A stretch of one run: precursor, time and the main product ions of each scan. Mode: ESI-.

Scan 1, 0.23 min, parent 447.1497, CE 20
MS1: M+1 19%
227.0234/100
255.0205/81
133.0533/61
256.0438/50

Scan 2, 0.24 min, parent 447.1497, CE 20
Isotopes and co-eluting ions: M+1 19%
227.0284/100
255.0283/82
210.0924/76

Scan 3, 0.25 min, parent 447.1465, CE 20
255.0287/100
284.0344/48
227.0326/38
211.0254/27
284.0516/14
112.9826/8
133.0562/6

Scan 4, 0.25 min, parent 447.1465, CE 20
228.0309/100
227.0383/51
284.0372/32
255.0220/29
256.0269/27
255.0354/24
285.0366/17
151.0060/16
285.0518/8
211.0293/6
286.0346/6

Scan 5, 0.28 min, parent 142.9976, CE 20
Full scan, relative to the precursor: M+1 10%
117.0323/100

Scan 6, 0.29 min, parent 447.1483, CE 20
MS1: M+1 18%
284.0303/100
227.0337/94
255.0330/66
211.0866/24
150.9995/22
255.1358/20
256.0347/18
179.0105/17
107.0161/12
300.0347/11
133.0490/10
166.9769/8
228.0349/8

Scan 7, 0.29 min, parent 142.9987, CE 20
117.0398/100

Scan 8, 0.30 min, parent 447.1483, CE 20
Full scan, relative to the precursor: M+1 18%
227.0370/100
255.0310/93
220.2002/66
284.0187/62
284.0389/57
211.0410/54
227.0195/41
256.0339/41
185.0258/40
228.0368/23
183.0395/21
255.0143/20
285.0435/20
256.0151/16
250.9875/12
282.0931/12
133.0533/10
163.0067/8
227.0626/8

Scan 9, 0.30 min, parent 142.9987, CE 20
118.0337/100

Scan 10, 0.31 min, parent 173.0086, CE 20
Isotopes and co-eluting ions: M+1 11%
160.0658/100

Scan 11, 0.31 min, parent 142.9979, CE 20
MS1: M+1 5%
117.0302/100

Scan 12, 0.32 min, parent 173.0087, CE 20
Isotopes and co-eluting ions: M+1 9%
130.9709/100

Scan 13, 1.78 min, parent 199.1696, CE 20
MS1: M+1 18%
166.8703/100

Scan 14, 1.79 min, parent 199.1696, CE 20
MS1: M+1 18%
166.8705/100
199.1658/92
168.8675/73
114.7021/69

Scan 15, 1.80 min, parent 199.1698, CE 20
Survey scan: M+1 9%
166.8657/100
135.5797/75

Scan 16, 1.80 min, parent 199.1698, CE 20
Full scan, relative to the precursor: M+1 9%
199.1716/100

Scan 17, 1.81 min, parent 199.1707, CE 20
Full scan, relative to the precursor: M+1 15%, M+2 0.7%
164.8270/100

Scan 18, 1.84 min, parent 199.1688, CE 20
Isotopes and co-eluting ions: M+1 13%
138.9413/100

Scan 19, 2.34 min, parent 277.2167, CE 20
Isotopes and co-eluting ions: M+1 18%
133.0727/100
225.8695/56
259.2638/32
243.8348/31

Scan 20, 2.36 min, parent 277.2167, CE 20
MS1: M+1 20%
192.8253/100
120.0609/28
275.1156/22

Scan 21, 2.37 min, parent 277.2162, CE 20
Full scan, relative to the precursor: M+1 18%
241.0574/100
241.1326/58
207.8645/22
162.8293/20
215.0876/13
240.9486/13
160.8703/13

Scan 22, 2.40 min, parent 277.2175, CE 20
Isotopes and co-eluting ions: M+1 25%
277.2204/100
225.8734/83
226.8285/83
163.8761/75
187.8520/75

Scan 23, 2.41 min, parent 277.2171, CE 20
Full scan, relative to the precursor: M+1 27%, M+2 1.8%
173.8696/100
189.9412/63
226.8329/53
134.8598/33
153.9509/33
114.0703/30

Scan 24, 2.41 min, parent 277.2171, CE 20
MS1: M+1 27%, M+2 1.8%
277.2124/100

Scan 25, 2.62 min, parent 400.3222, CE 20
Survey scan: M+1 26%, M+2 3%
137.0847/100
348.1755/49
280.2516/47
125.9327/38
281.2678/36

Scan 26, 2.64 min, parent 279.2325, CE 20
168.8629/100
137.0008/34
129.8302/25

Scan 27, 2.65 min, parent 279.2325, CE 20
114.9272/100
155.9501/67
243.8452/50

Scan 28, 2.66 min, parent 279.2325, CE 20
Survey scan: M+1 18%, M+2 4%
266.0986/100
199.8021/97
174.8977/83
162.8942/77

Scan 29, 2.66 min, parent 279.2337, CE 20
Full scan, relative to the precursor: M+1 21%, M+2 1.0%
132.0494/100
243.8249/76
130.1285/61
225.8729/58

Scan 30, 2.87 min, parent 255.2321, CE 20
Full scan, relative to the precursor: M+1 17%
178.8444/100
130.9646/96
158.1260/70

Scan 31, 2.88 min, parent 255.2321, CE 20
139.8305/100
136.9651/65
237.2095/54

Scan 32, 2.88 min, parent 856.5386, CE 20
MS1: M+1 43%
822.5384/100
823.5401/60
277.2131/56
347.2599/53
348.2680/22
824.5379/21
365.2625/18
347.2385/18
140.0108/9
366.2681/8
365.2858/6
196.0432/5
278.2180/5
367.2722/5
793.5234/4
214.0538/4
295.1620/4
311.1842/3
185.1526/3
474.2565/3
768.4534/3
528.2764/3
770.4550/2
825.5540/2
278.2298/2
641.4037/2
822.8193/2
185.1682/2
304.2646/2
184.9381/2
823.8569/2
457.2579/2
447.1788/2
642.4156/2
180.0336/2
279.1705/2

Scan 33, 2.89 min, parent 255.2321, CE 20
255.2342/100

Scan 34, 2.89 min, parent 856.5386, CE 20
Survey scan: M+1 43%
822.5274/100
347.2597/51
823.5348/39
348.2613/24
277.2173/23
856.5491/10
365.2716/10
768.4293/8
278.2223/7
419.0432/7
349.2629/7
293.1768/6
824.5408/5
366.2673/5
456.2776/4
183.1349/3
277.2413/3
348.0912/3
598.3595/3
770.4542/3
425.5078/3
312.1879/3
564.1904/3
187.1566/2
769.4693/2
348.1935/2
455.9622/2
180.0414/2
822.6395/2
179.9755/1
311.2077/1
562.2916/1
474.2524/1
475.2645/1
490.2202/1
389.0109/1

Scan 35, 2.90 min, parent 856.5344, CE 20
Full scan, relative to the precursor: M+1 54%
822.5245/100
347.2592/90
823.5273/54
281.9679/38
348.2570/35
277.2161/32
824.5217/21
365.2689/16
278.2163/8
140.0070/5
545.3350/5
279.2216/5
768.4498/4
279.2368/4
348.2972/3
825.5083/3
294.1823/3
554.4835/3
140.0181/3
267.1867/2
428.0691/2
563.3386/2
343.0137/2
735.2057/2
798.5851/2
824.4017/2
366.2766/2
259.2019/2
293.2133/2
349.2633/2
282.0117/2
282.0527/2
278.2390/2
387.0211/2
282.1060/2
282.1490/1

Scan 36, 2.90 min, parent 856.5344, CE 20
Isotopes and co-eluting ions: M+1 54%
822.5300/100
347.2607/92
823.5253/36
118.1415/32
277.2157/29
278.2218/23
824.5397/20
365.2666/15
348.2542/14
474.2533/7
267.1917/7
475.2733/4
185.1580/3
776.5417/3
641.4238/3
293.2046/3
562.3181/3
456.2597/2
485.1430/2
545.1340/2
279.2330/2
366.2912/2
825.5686/2
283.2201/2
455.8557/2
791.2832/2
152.9943/2
140.0059/2
476.1190/2
151.0727/2
196.0318/2
429.1675/2
681.0831/2
751.4733/1

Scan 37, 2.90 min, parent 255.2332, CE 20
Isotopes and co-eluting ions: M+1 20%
255.2309/100

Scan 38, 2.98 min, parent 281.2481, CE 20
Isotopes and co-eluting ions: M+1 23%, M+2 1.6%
167.8876/100
129.0027/67
176.8412/67
219.1275/61
189.0287/58

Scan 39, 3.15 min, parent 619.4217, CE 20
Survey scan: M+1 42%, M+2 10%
230.8554/100

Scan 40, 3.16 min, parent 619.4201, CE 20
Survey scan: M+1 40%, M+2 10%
175.0582/100

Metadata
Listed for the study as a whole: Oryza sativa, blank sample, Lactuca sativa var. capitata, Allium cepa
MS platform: Waters Xevo G2 Q-Tof
Sample: growth med: soil (promix and vermiculite); cultivar: Ebisu; organism: Cucurbita maxima; tissue: leaf, stem
Title: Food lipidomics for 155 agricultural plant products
